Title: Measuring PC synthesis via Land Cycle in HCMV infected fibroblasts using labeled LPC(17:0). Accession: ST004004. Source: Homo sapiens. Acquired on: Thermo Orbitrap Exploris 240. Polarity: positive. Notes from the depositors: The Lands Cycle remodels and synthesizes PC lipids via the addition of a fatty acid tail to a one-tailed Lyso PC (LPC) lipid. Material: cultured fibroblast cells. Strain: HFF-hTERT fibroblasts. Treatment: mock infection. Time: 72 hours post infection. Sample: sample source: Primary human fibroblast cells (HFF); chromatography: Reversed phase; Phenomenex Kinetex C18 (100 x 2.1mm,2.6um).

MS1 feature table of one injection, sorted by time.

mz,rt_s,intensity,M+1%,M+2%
226.9514,100,1.1e5,-,-
309.1267,100,1.0e5,-,-
381.1672,100,8.1e4,-,-
367.1321,101,2.2e5,26,-
216.9226,101,1.4e5,-,-
241.1046,101,1.1e5,-,-
705.1786,101,8.4e4,50,-
217.1070,101,6.4e4,-,-
227.1254,101,5.8e4,-,-
453.2248,101,5.4e4,-,-
656.1969,102,1.9e5,-,-
661.1524,102,1.5e5,-,-
578.1373,102,6.5e4,-,-
389.2510,103,1.6e5,-,-
315.1776,103,1.4e5,-,-
370.2951,103,1.3e5,-,-
363.1566,103,6.6e4,-,-
342.2638,103,5.9e4,-,-
309.2271,104,1.5e5,-,-
225.1097,104,1.0e5,-,-
257.1359,104,9.9e4,-,-
606.2907,105,5.8e4,-,-
266.1726,105,2.1e5,-,-
243.1202,106,5.9e4,-,-
447.2927,107,5.4e5,-,-
489.2246,107,1.5e5,37,-
250.1776,108,9.5e4,-,-
261.1096,109,1.9e5,-,-
892.2641,109,1.2e5,-,-
281.1740,109,8.1e4,-,-
223.1304,109,7.5e4,-,-
269.1358,109,7.2e4,-,-
277.1772,109,2.8e5,-,-
426.3140,109,1.3e5,-,-
282.2038,109,1.1e5,-,-
448.2960,109,1.1e5,-,-
253.1411,109,1.0e5,-,-
475.1497,109,8.9e4,-,-
809.1679,109,6.6e4,-,-
505.3344,110,4.5e5,33,-
848.2379,110,3.5e5,40,-
367.2690,110,2.6e5,-,-
612.1708,110,2.2e5,47,-
386.2901,110,2.2e5,-,-
319.1515,110,8.7e4,-,-
598.1960,110,6.5e4,-,-
804.2121,111,3.4e5,-,-
486.3635,111,2.9e5,-,-
384.2956,111,2.2e5,-,-
423.2142,111,1.6e5,-,-
435.2352,111,1.1e5,-,-
363.1778,111,1.0e5,-,-
657.2003,111,8.4e4,-,-
267.1565,111,8.3e4,-,-
897.2201,111,6.1e4,-,-
544.4052,112,2.7e5,-,-
853.1931,112,1.1e5,-,-
387.1801,112,6.7e4,-,-
279.1574,112,5.4e4,-,-
317.1358,113,1.5e5,-,-
471.2140,113,1.2e5,-,-
428.3216,113,7.5e4,-,-
662.1557,113,5.8e4,-,-
440.2120,114,6.6e5,38,-
441.2247,114,3.1e5,22,-
805.2155,114,2.1e5,37,-
209.1168,114,1.2e5,-,-
431.0947,114,8.1e4,-,-
507.1982,114,7.5e4,-,-
387.0975,114,7.1e4,-,-
823.3134,114,1.3e5,-,-
483.2716,114,1.1e5,-,-
366.2638,115,4.8e5,-,-
388.2458,115,2.2e5,-,-
274.2739,115,2.1e5,-,-
265.1409,115,1.2e5,-,-
251.1253,115,9.4e4,-,-
237.1460,115,8.5e4,-,-
247.1070,115,6.8e4,-,-
996.2543,116,2.4e5,69,-
484.2690,116,1.5e5,-,-
686.3208,116,1.4e5,-,-
277.1794,116,1.4e5,-,-
568.1445,116,1.2e5,-,-
605.3270,116,1.2e5,-,-
281.1018,116,1.2e5,-,-
666.5246,116,1.1e5,-,-
544.3861,116,9.9e4,-,-
487.3669,116,8.2e4,-,-
281.1746,116,8.2e4,-,-
960.3108,116,8.2e4,-,-
440.3218,116,7.6e4,-,-
368.2720,116,5.8e4,-,-
483.3526,117,6.6e5,32,-
1040.2805,117,2.7e5,-,-
782.4413,117,2.7e5,-,-
784.4383,117,2.4e5,-,-
786.4355,117,2.0e5,-,-
819.3615,117,1.8e5,-,-
777.4860,117,1.7e5,-,-
333.1671,117,1.5e5,-,-
531.2416,117,1.4e5,-,-
606.5692,117,1.4e5,-,-
617.1260,117,1.2e5,-,-
349.1232,117,1.1e5,-,-
774.5273,117,1.0e5,-,-
259.1691,117,1.0e5,-,-
309.1267,117,9.6e4,-,-
221.1172,117,9.3e4,-,-
265.1798,117,9.2e4,-,-
545.4087,117,9.2e4,-,-
516.2224,117,8.9e4,-,-
492.6491,117,7.3e4,-,-
700.2226,117,6.9e4,-,-
255.1576,117,6.7e4,-,-
256.8207,117,6.1e4,-,-
515.6741,117,5.9e4,-,-
254.8236,117,5.8e4,-,-
662.5301,117,5.6e4,-,-
490.1705,118,5.4e5,-,-
311.1852,118,3.0e5,-,-
778.4471,118,1.5e5,-,-
343.1152,118,1.1e5,-,-
664.5273,118,1.1e5,-,-
444.3436,118,1.1e5,-,-
760.6226,118,9.4e4,-,-
329.0050,118,7.8e4,-,-
724.4830,118,7.3e4,-,-
207.1743,118,6.6e4,-,-
780.4442,119,2.5e5,-,-
767.5753,119,1.2e5,-,-
765.5778,119,1.0e5,-,-
460.2141,119,9.6e4,-,-
798.4151,119,8.6e4,-,-
484.2881,119,4.6e5,-,-
461.2106,119,3.8e5,-,-
432.6935,119,1.4e5,-,-
658.5103,119,8.1e4,-,-
457.7153,119,7.8e4,-,-
532.2538,119,7.0e4,-,-
414.2849,120,8.1e5,23,-
439.2849,120,6.3e5,-,-
397.2584,120,5.9e5,-,-
425.3108,120,5.8e5,-,-
502.3852,120,4.2e5,-,-
560.4270,120,4.0e5,23,-
818.3582,120,3.8e5,-,-
483.2918,120,2.7e5,26,-
435.2142,120,2.7e5,-,-
328.1446,120,2.4e5,-,-
446.2399,120,2.1e5,-,-
524.3751,120,1.3e5,-,-
706.3060,120,1.0e5,-,-
379.2479,120,9.2e4,-,-
548.6107,120,9.0e4,-,-
528.2951,120,7.3e4,-,-
541.3943,121,5.6e5,-,-
489.2435,121,2.0e5,29,-
491.1740,121,1.7e5,-,-
218.1540,121,1.1e5,-,-
498.3635,121,1.0e5,-,-
237.1850,121,7.2e4,-,-
223.1693,121,6.7e4,-,-
952.2282,121,6.2e4,-,-
444.2402,122,1.9e5,-,-
760.1860,122,1.5e5,-,-
277.1431,122,9.1e4,-,-
462.2139,122,8.1e4,-,-
602.4470,123,2.0e5,-,-
485.2915,123,1.2e5,-,-
251.1626,123,7.9e4,-,-
998.2595,123,6.6e4,-,-
454.2966,123,6.5e4,-,-
271.0787,123,6.5e4,-,-
477.1987,123,6.1e4,-,-
285.1331,123,8.0e5,-,-
445.2367,123,7.1e5,-,-
284.2947,123,1.7e5,-,-
209.0597,123,9.7e4,-,-
436.2176,123,7.4e4,-,-
237.1117,123,7.1e4,-,-
448.1505,124,1.5e5,-,-
418.1964,124,6.5e4,-,-
387.0958,125,1.6e5,-,-
440.2881,125,1.4e5,-,-
277.1794,125,1.1e5,-,-
505.2174,125,9.2e4,-,-
281.1748,125,6.2e4,-,-
503.3871,126,9.1e4,-,-
423.0475,127,5.8e5,-,-
603.4505,127,8.6e4,-,-
255.1591,127,7.0e4,-,-
359.2047,127,6.9e4,-,-
207.0651,128,1.1e5,-,-
237.1121,128,6.0e4,-,-
237.0757,128,5.9e4,-,-
467.0292,128,5.8e4,-,-
486.2120,128,3.3e5,-,-
387.0979,128,2.1e5,-,-
563.3761,128,1.4e5,-,-
625.2357,128,6.4e4,-,-
792.1604,129,4.2e5,-,-
530.2382,129,4.2e5,-,-
498.3787,129,2.3e5,-,-
251.2006,129,8.9e4,-,-
528.2228,129,6.8e4,-,-
206.1306,129,6.4e4,-,-
892.2644,129,6.0e4,-,-
488.2470,130,1.2e5,-,-
221.1172,130,8.7e4,-,-
624.6219,130,6.2e4,-,-
424.0509,131,1.4e5,-,-
277.1796,131,1.4e5,-,-
755.2510,131,9.5e4,-,-
304.2997,131,9.2e4,-,-
432.1258,131,8.0e4,-,-
556.4050,131,6.9e4,-,-
660.1185,131,6.0e4,-,-
359.0760,131,5.9e4,-,-
661.4920,132,8.3e4,-,-
208.2060,132,8.0e4,-,-
466.2587,132,6.3e4,-,-
249.1824,133,2.1e5,-,-
688.1711,133,8.3e4,-,-
619.4717,133,7.0e4,-,-
237.1848,133,7.0e4,-,-
425.0458,133,5.3e4,-,-
279.0932,133,8.0e4,-,-
299.0616,133,6.6e4,-,-
793.1633,134,1.4e5,-,-
465.0321,134,1.3e5,-,-
624.1685,134,6.9e4,-,-
687.1676,135,2.1e5,-,-
1188.2966,135,1.5e5,-,-
398.2618,135,1.4e5,-,-
879.2089,135,1.1e5,-,-
487.2153,135,9.5e4,-,-
413.2169,135,7.6e4,-,-
431.2191,136,1.6e5,-,-
824.9323,136,1.2e5,-,-
890.9043,136,1.1e5,-,-
209.1900,137,6.7e5,-,-
682.2123,137,4.6e5,-,-
1027.2251,137,3.9e5,-,-
342.1991,137,2.6e5,-,-
742.0513,137,2.2e5,-,-
1041.2837,137,1.2e5,-,-
715.0325,137,6.2e5,-,-
774.9874,137,4.9e5,-,-
488.1914,137,3.0e5,-,-
409.2372,137,3.0e5,-,-
773.9940,137,2.0e5,-,-
718.5302,137,1.8e5,-,-
665.1859,137,1.8e5,-,-
409.0799,137,1.6e5,-,-
600.4395,137,1.4e5,-,-
363.2318,137,1.3e5,-,-
942.8467,137,9.3e4,-,-
832.9462,138,3.0e5,-,-
471.1648,138,2.9e5,-,-
542.3977,138,2.4e5,-,-
608.1758,138,1.7e5,-,-
317.2262,138,1.2e5,-,-
741.0463,138,1.2e5,-,-
265.1792,138,1.0e5,-,-
664.2380,139,6.3e5,-,-
903.2664,139,6.1e5,32,-
722.2800,139,4.0e5,-,-
341.0654,139,3.1e5,-,-
660.4887,139,2.5e5,-,-
1260.2201,139,2.3e5,-,-
322.1800,139,2.3e5,-,-
1191.2150,139,2.3e5,75,-
683.2155,139,2.0e5,-,-
830.9493,139,1.9e5,-,-
1221.2752,139,1.8e5,-,-
612.1808,139,1.7e5,-,-
1173.2946,139,1.6e5,-,-
1232.3239,139,1.4e5,-,-
1237.2066,139,1.4e5,-,-
624.6289,139,1.4e5,-,-
687.1996,139,1.2e5,-,-
483.2715,139,1.1e5,-,-
884.8873,139,1.0e5,-,-
828.9260,139,1.0e5,-,-
661.0756,139,9.6e4,-,-
462.1463,139,8.7e4,-,-
1219.2684,140,5.2e5,-,-
636.2068,140,4.4e5,50,-
676.2378,140,4.1e5,-,-
1028.2286,140,2.7e5,-,-
228.9654,140,1.8e5,-,-
800.0093,140,1.7e5,-,-
493.1468,140,1.7e5,-,-
783.0194,140,1.7e5,-,-
1291.1600,140,1.3e5,-,-
563.3764,140,1.3e5,-,-
766.9738,141,3.1e5,-,-
624.2354,141,2.6e5,-,-
768.9706,141,2.1e5,-,-
974.6176,141,1.8e5,-,-
833.9499,141,1.4e5,-,-
834.9434,141,1.4e5,-,-
210.1933,141,1.3e5,-,-
219.1743,141,1.3e5,-,-
1189.2998,141,1.2e5,-,-
1351.1180,141,1.1e5,-,-
701.0997,141,1.0e5,-,-
1293.1581,141,9.9e4,-,-
667.1028,141,6.7e5,-,-
618.4684,141,3.1e5,-,-
716.0358,141,2.9e5,-,-
777.0027,141,1.5e5,-,-
580.1419,142,5.6e5,-,-
772.9906,142,4.6e5,-,-
874.2536,142,3.6e5,-,-
599.4358,142,2.9e5,-,-
427.1386,142,2.1e5,-,-
387.0980,142,2.1e5,-,-
673.0480,142,1.6e5,-,-
1235.2020,143,4.9e5,-,-
1172.2921,143,4.8e5,-,-
717.0290,143,4.1e5,-,-
550.1705,143,2.2e5,-,-
711.0127,143,2.2e5,-,-
826.9293,143,1.8e5,-,-
478.3162,143,1.6e5,-,-
251.2006,143,8.5e4,-,-
709.0155,144,3.6e5,-,-
404.1245,144,2.9e5,-,-
659.1154,144,1.9e5,-,-
776.9847,144,1.4e5,-,-
1002.0847,144,9.7e4,-,-
1220.2718,145,3.2e5,-,-
651.0571,145,1.8e5,-,-
997.2577,145,1.1e5,-,-
444.1652,146,3.3e5,-,-
1178.2504,146,3.1e5,-,-
1236.2027,146,2.8e5,-,-
391.2842,146,1.8e5,-,-
1349.1191,146,1.7e5,-,-
718.0329,146,1.7e5,-,-
536.1653,146,9.3e4,-,-
890.9048,146,9.1e4,-,-
677.2416,146,1.6e5,-,-
324.1886,146,1.2e5,-,-
624.1696,146,1.1e5,-,-
359.2046,146,6.7e4,-,-
660.0744,147,3.8e5,-,-
729.0731,147,1.5e5,-,-
775.9909,147,1.4e5,-,-
551.1737,147,1.2e5,-,-
1004.5971,147,9.9e4,-,-
719.0644,148,2.3e5,-,-
533.1439,148,1.8e5,-,-
265.1798,148,1.7e5,-,-
665.2418,148,1.6e5,-,-
489.2437,148,1.5e5,-,-
285.0943,148,1.4e5,-,-
834.2379,148,1.2e5,-,-
650.2229,148,1.2e5,-,-
445.1685,148,1.1e5,-,-
828.9260,148,9.2e4,-,-
524.3748,148,7.6e4,-,-
418.2587,149,2.3e5,-,-
787.0314,149,1.3e5,-,-
704.0598,149,1.0e5,-,-
404.2067,149,9.7e4,-,-
1343.1016,149,9.5e4,-,-
446.2399,149,8.6e4,-,-
824.9324,150,1.8e5,-,-
1292.1618,150,9.4e4,-,-
234.1619,150,9.3e4,-,-
686.0989,150,8.1e4,-,-
581.1445,150,7.9e4,-,-
289.2161,150,7.4e4,-,-
680.2599,151,2.5e5,-,-
875.2571,151,1.8e5,-,-
723.2837,151,1.8e5,-,-
556.2747,151,1.6e5,-,-
1380.3401,151,9.0e4,-,-
760.1864,151,8.0e4,-,-
710.0187,151,1.1e5,-,-
1001.5874,151,7.7e4,-,-
277.1797,152,2.5e5,-,-
719.0445,152,1.9e5,-,-
221.1172,153,1.7e5,-,-
310.2351,153,9.7e4,-,-
735.0899,153,7.6e4,-,-
506.1809,153,7.5e4,-,-
769.9743,153,7.2e4,-,-
288.2532,154,5.6e5,-,-
733.5495,154,4.6e5,27,-
661.0864,154,3.7e5,38,-
685.0963,154,3.3e5,-,-
235.1692,154,2.5e5,-,-
785.0163,154,9.0e4,-,-
489.1539,154,8.7e4,-,-
395.2257,154,7.9e4,-,-
661.0763,154,6.1e4,-,-
